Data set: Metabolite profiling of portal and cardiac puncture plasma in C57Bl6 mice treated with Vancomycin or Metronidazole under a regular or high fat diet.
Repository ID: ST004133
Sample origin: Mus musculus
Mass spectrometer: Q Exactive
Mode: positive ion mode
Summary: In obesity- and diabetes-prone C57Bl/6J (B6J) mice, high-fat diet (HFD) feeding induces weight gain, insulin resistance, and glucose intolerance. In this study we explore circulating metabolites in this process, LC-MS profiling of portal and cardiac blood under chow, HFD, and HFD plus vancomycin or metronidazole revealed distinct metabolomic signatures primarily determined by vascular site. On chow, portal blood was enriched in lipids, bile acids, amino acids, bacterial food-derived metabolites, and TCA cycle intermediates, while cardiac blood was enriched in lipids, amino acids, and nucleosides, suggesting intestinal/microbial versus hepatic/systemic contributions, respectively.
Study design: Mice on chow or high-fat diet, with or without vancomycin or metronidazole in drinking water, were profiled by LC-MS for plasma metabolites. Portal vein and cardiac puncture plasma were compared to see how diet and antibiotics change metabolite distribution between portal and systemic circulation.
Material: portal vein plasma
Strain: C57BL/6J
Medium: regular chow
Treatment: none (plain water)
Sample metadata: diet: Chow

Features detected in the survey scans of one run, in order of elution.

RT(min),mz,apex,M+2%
6.33,198.184,4.7e5,-
6.33,100.075,2.4e5,-
6.33,457.310,2.3e5,-
6.34,169.985,9.4e5,-
6.34,146.979,5.6e5,-
6.34,145.169,2.6e5,-
6.34,199.041,2.1e5,-
6.34,130.060,2.0e5,-
6.34,87.055,1.8e5,-
6.34,195.122,9.8e5,-
6.34,173.164,8.9e5,-
6.34,124.086,5.0e5,-
6.34,257.093,3.3e5,-
6.34,510.353,2.1e5,-
6.35,83.060,5.1e5,-
6.35,458.312,1.8e5,-
6.35,438.295,5.4e5,-
6.35,143.153,2.4e5,-
6.35,166.085,2.3e5,-
6.35,573.727,2.0e5,-
6.35,605.918,1.8e5,-
6.36,423.268,9.1e5,-
6.36,132.101,3.7e5,-
6.36,391.281,2.5e5,-
6.36,300.199,2.3e5,-
6.36,116.106,2.2e5,-
6.36,196.153,1.9e5,-
6.36,142.158,1.8e5,-
6.36,80.020,1.8e5,-
6.36,327.065,1.7e6,-
6.37,365.102,1.3e6,-
6.37,476.303,1.3e6,-
6.37,325.110,3.6e5,-
6.37,360.147,1.0e6,-
6.37,151.096,5.9e5,-
6.37,239.147,5.0e5,-
6.37,265.080,3.1e5,-
6.37,349.119,2.2e5,-
6.38,255.078,1.3e6,-
6.38,481.259,2.1e5,-
6.38,205.047,5.1e5,-
6.39,191.081,4.2e5,-
6.39,548.271,2.5e5,-
6.39,103.053,2.4e5,-
6.39,455.331,2.0e5,-
6.39,175.086,1.3e6,-
6.39,484.327,3.1e5,-
6.39,217.103,2.7e5,-
6.40,138.090,7.1e5,-
6.40,406.095,1.8e5,-
6.40,221.090,9.6e5,-
6.40,544.166,8.7e5,-
6.40,121.087,3.1e5,-
6.40,296.093,2.5e5,-
6.40,514.610,1.9e5,-
6.41,502.290,2.4e6,-
6.41,560.324,1.3e6,8
6.41,504.304,5.8e5,-
6.41,426.081,3.0e5,-
6.41,627.123,2.8e5,-
6.41,204.064,2.7e5,-
6.41,427.074,2.0e5,-
6.41,524.272,1.8e5,-
6.41,604.141,2.7e6,26
6.41,121.064,1.4e6,-
6.41,226.052,2.7e6,-
6.41,114.091,2.1e5,-
6.41,220.062,2.0e5,-
6.42,425.078,1.7e6,-
6.42,626.122,6.0e5,-
6.42,480.305,2.6e6,-
6.42,405.091,7.4e5,-
6.42,565.279,5.4e5,-
6.42,447.060,1.9e5,-
6.43,258.190,1.8e5,-
6.43,128.106,2.3e5,-
6.43,100.075,2.2e5,-
6.43,468.305,1.8e5,-
6.43,308.192,1.8e5,-
6.44,123.091,2.2e5,-
6.44,272.231,2.7e5,-
6.45,246.015,9.3e5,-
6.45,500.273,4.0e5,-
6.45,244.225,4.0e5,-
6.45,204.035,2.5e5,-
6.45,184.063,1.9e5,-
6.45,315.135,8.6e5,-
6.45,264.050,5.4e5,16
6.45,277.174,3.0e5,-
6.45,285.288,1.8e5,-
6.46,385.376,3.9e5,-
6.46,441.279,3.4e5,-
6.48,443.294,1.5e6,-
6.48,476.271,9.6e5,-
6.48,762.459,5.0e5,-
6.48,120.080,1.3e6,-
6.48,639.331,6.4e5,-
6.48,77.293,2.7e5,-
6.49,617.349,4.6e5,-
6.49,353.142,8.2e5,-
6.49,90.275,1.9e5,-
6.50,312.186,2.5e5,-
6.50,167.153,2.1e5,-
6.50,264.194,2.8e5,-
6.50,139.122,2.4e5,-
6.50,366.099,2.3e5,-
6.50,409.288,1.9e6,-
6.50,83.060,4.1e5,-
6.50,104.061,1.9e5,-
6.51,449.281,1.8e6,3
6.51,272.206,7.2e5,-
6.51,156.101,4.5e5,-
6.51,396.179,2.9e5,-
6.51,452.274,2.0e5,-
6.51,367.267,2.0e5,-
6.51,156.137,2.0e5,-
6.52,171.148,8.0e5,-
6.52,214.154,5.2e5,-
6.52,128.106,3.9e5,-
6.52,106.823,3.4e5,-
6.52,100.111,8.7e5,-
6.52,218.047,2.1e5,-
6.53,146.153,4.1e5,-
6.53,394.182,7.3e5,-
6.54,102.127,1.5e6,-
6.54,101.070,8.2e5,-
6.54,87.055,1.8e5,-
6.54,399.305,7.9e5,-
6.54,90.976,4.5e5,-
6.54,173.077,3.1e5,-
6.55,427.276,3.9e5,-
6.55,357.345,2.1e5,-
6.56,158.153,2.5e5,-
6.57,201.068,5.1e5,-
6.57,200.073,5.0e5,-
6.57,289.044,4.9e5,-
6.57,276.099,3.6e5,-
6.57,291.043,2.0e5,-
6.58,520.330,9.4e5,-
6.58,160.132,3.0e5,-
6.58,249.105,1.6e6,-
6.58,86.071,4.7e5,-
6.58,376.164,3.9e5,-
6.58,790.566,2.6e6,-
6.58,790.602,1.1e6,8
6.59,354.182,1.7e6,6
6.59,115.062,8.6e5,-
6.59,521.333,2.2e5,-
6.59,467.240,1.8e5,-
6.59,604.350,8.7e5,-
6.59,489.222,4.8e5,-
6.59,454.386,1.8e5,-
6.60,173.070,2.8e5,-
6.60,340.282,1.9e5,-
6.61,766.567,1.9e6,-
6.61,115.069,1.6e6,-
6.61,415.300,5.5e5,-
6.61,764.551,3.6e5,-
6.62,794.597,1.8e6,-
6.62,86.948,3.5e5,-
6.62,605.353,2.6e5,-
6.62,89.617,3.3e5,-
6.63,427.386,3.4e5,-
6.63,89.615,2.4e5,-
6.63,87.060,4.3e5,-
6.64,796.576,1.7e6,-
6.64,86.726,2.9e5,-
6.64,272.256,2.3e5,-
6.65,792.582,1.6e6,-
6.65,796.612,7.3e5,-
6.65,159.091,6.2e5,-
6.65,794.559,4.7e5,-
6.65,146.092,4.0e5,-
6.65,157.075,2.1e5,-
6.65,227.077,1.9e5,-
6.66,87.061,2.2e6,-
6.66,87.060,1.6e6,-
6.66,792.545,6.5e5,-
6.66,87.172,2.9e5,-
6.66,146.059,2.6e5,-
6.66,86.726,5.9e5,-
6.66,195.638,3.6e5,-
6.66,276.099,3.5e5,-
6.67,428.371,7.8e5,-
6.67,234.068,6.0e5,-
6.67,778.531,5.7e5,-
6.67,768.546,5.2e5,-
6.67,86.724,4.0e5,-
6.67,74.096,2.6e6,-
6.67,196.142,1.8e5,-
6.68,798.591,6.8e5,-
6.68,426.355,1.7e6,-
6.69,742.569,7.3e5,-
6.69,771.599,2.2e5,-
6.69,87.174,2.0e6,-
6.69,87.172,1.4e6,-
6.69,87.285,9.5e5,-
6.69,301.119,2.9e5,-
6.69,196.897,1.9e5,-
6.70,87.509,2.9e6,-
6.70,87.508,2.3e6,-
6.70,196.646,5.0e5,-
6.70,87.619,4.9e5,-
6.70,787.520,4.5e5,-
6.70,362.295,1.8e5,-
6.70,84.282,1.6e6,-
6.70,770.595,5.2e5,-
6.70,209.091,3.3e5,-
6.70,380.253,1.9e5,-
6.70,787.498,1.9e5,-
6.71,770.561,1.3e6,-
6.71,84.507,7.7e5,-
6.71,117.065,3.9e5,-
6.71,87.622,3.7e5,-
6.71,84.393,2.2e6,-
6.71,193.095,1.8e5,-
6.71,184.072,1.4e6,-
6.72,84.507,1.5e6,-
6.72,360.147,1.8e5,-
6.72,87.509,2.2e6,-
6.73,84.617,5.0e5,-
6.73,84.059,3.2e5,-
6.73,640.269,1.7e5,-
6.74,759.623,7.8e5,-
6.74,759.677,2.3e5,-
6.74,424.339,3.9e5,-
6.74,84.730,2.2e5,-
6.74,84.058,2.0e5,-
6.75,84.619,1.1e6,-
6.75,189.639,8.5e5,-
6.75,178.133,2.1e5,-
6.75,270.216,2.7e5,-
6.75,160.066,1.8e5,-
6.76,84.507,2.4e6,-
6.76,189.889,3.3e5,-
6.76,769.552,3.3e5,-
6.76,425.284,2.4e5,-
6.77,84.617,5.6e5,-
6.77,744.584,1.8e6,-
6.77,782.051,2.3e5,-
6.77,774.627,2.2e5,-
6.78,746.599,2.5e6,-
6.78,400.339,2.2e6,-
6.78,746.562,1.7e6,-
6.78,770.053,3.1e5,-
6.79,763.590,2.4e6,-
6.79,718.568,6.2e5,-
6.79,748.575,5.9e5,-
6.79,81.393,3.9e5,-
6.79,781.045,3.5e5,-
6.79,80.024,2.4e5,-
6.79,81.391,2.1e5,-
6.79,81.616,9.0e5,-
6.79,81.615,5.1e5,-
6.79,754.529,4.0e5,-
6.79,716.553,4.0e5,-
6.79,774.555,3.9e5,-
6.79,81.728,3.6e5,-
6.79,768.543,3.4e5,-
6.79,205.096,3.1e5,-
6.79,413.798,1.8e5,-
6.79,102.127,1.5e6,-
6.79,776.607,1.9e5,-
6.80,564.355,6.1e5,-
6.80,718.532,2.1e5,-
6.80,81.727,2.0e5,-
6.80,704.516,1.9e5,-
6.80,720.547,7.5e5,15
6.80,398.323,5.5e5,-
6.80,769.044,1.8e5,-
6.81,276.099,5.5e5,-
6.81,128.130,4.2e5,-
6.81,88.075,4.1e5,-
6.81,260.104,3.7e5,-
6.81,427.300,2.7e5,-
6.81,246.077,2.0e5,-
6.82,706.532,1.6e6,11
6.82,720.583,1.3e6,14
6.82,648.375,1.1e6,8
6.82,301.282,5.1e5,-
6.82,371.324,3.9e5,-
6.83,275.115,4.7e5,-
6.83,193.096,4.5e5,-
6.83,393.306,3.3e5,-
6.83,213.062,2.9e5,-
6.83,148.042,2.5e5,-
6.83,252.180,2.0e5,-
6.83,121.083,9.6e5,-
6.83,204.044,2.7e5,-
6.83,175.139,1.9e6,-
6.83,347.139,7.2e5,-
6.83,140.999,2.6e5,-
6.84,173.129,2.7e6,-
6.84,102.127,2.1e6,-
6.84,144.981,7.6e5,58
6.84,191.080,4.6e5,-
6.84,272.206,4.2e5,-
6.84,369.121,3.0e5,-
6.84,118.064,2.7e5,-
6.84,176.069,2.2e5,-
6.84,653.330,2.1e5,-
6.84,250.178,1.8e5,-
6.84,131.048,4.7e5,-
6.85,151.096,3.5e5,-
6.85,188.067,3.2e5,-
6.85,149.059,6.6e5,-
6.85,114.065,3.4e5,-
6.85,190.085,2.8e5,-
6.85,172.123,2.3e5,-
6.85,397.108,1.9e5,-
6.86,210.049,1.9e6,-
6.86,127.124,1.2e6,-
6.86,221.090,4.0e5,-
6.86,167.083,3.0e5,-
6.86,352.068,2.4e5,-
6.86,157.109,2.0e5,-
6.86,103.054,1.8e5,-
6.86,391.281,2.3e5,-
6.86,776.571,2.2e5,11
6.87,218.099,1.2e6,-
6.87,239.147,2.2e5,-
6.88,101.070,7.2e5,-
6.88,370.292,4.1e5,-
6.88,372.308,6.3e5,-
6.88,116.143,2.1e5,-
6.89,130.158,5.5e5,-
6.89,88.112,4.9e5,-
6.89,135.101,2.7e5,-
6.89,171.148,8.8e5,-
6.90,171.184,4.9e5,-
6.90,260.104,1.8e5,-
6.91,128.081,5.1e5,-
6.92,101.070,9.3e5,-
6.92,173.077,4.4e5,-
6.92,130.097,4.1e5,-
6.92,145.169,2.7e5,9
6.92,173.200,2.7e5,-
6.92,146.164,2.7e5,-
6.92,132.101,2.7e5,-
6.92,103.130,2.0e5,-
6.93,286.221,4.2e5,-
6.93,72.080,3.5e5,-
6.93,83.060,3.5e5,-
6.93,139.122,2.8e5,-
6.93,128.081,8.1e5,16
6.93,124.086,3.8e5,-
6.93,240.179,1.8e5,-
6.93,158.153,4.2e5,-
6.93,100.111,1.8e5,-
6.94,155.009,6.1e5,-
6.95,347.296,3.4e5,-
6.97,165.054,2.2e6,-
6.97,288.153,7.5e5,-
6.97,123.043,2.6e5,-
6.97,136.075,1.4e6,-
6.97,234.156,1.3e6,-
6.97,308.125,5.6e5,-
6.97,154.122,4.8e5,-
6.98,226.043,1.1e6,-
6.98,608.381,4.8e5,-
6.98,261.129,2.2e5,-
6.98,150.127,2.1e6,-
6.98,198.184,4.5e5,-
6.98,166.057,2.6e5,-
6.98,640.276,1.8e5,-
6.99,613.335,2.3e5,-
6.99,362.016,2.3e5,-
6.99,195.137,3.5e5,-
7.01,692.400,9.3e5,-
7.01,173.152,2.9e5,-
7.01,229.201,2.3e5,-
7.01,274.095,2.2e5,-
7.01,163.132,7.2e5,-
7.01,697.355,5.7e5,-
7.01,167.153,4.6e5,-
7.01,130.158,2.1e5,-
7.01,346.704,1.9e5,-
7.02,209.104,2.7e5,-
7.02,100.075,2.7e5,-
7.02,158.963,2.3e5,-
7.02,185.164,9.0e5,-
7.02,195.122,5.8e5,-
7.02,143.153,4.5e5,-
7.02,355.217,4.3e5,-
7.03,226.950,6.9e5,-
7.03,145.169,2.7e5,-
7.03,90.976,5.0e5,-
7.03,146.164,2.8e5,-
7.03,87.055,1.9e5,-
7.04,171.184,4.9e5,-
7.04,217.103,3.9e5,-
7.04,126.054,1.8e5,-
7.04,86.096,7.9e5,-
7.04,173.200,2.8e5,-
7.04,100.111,1.8e5,-
7.05,132.112,1.8e5,-
7.05,102.127,2.9e6,-
7.05,75.099,7.4e5,-
7.05,173.077,4.7e5,-
7.05,90.091,4.0e5,-
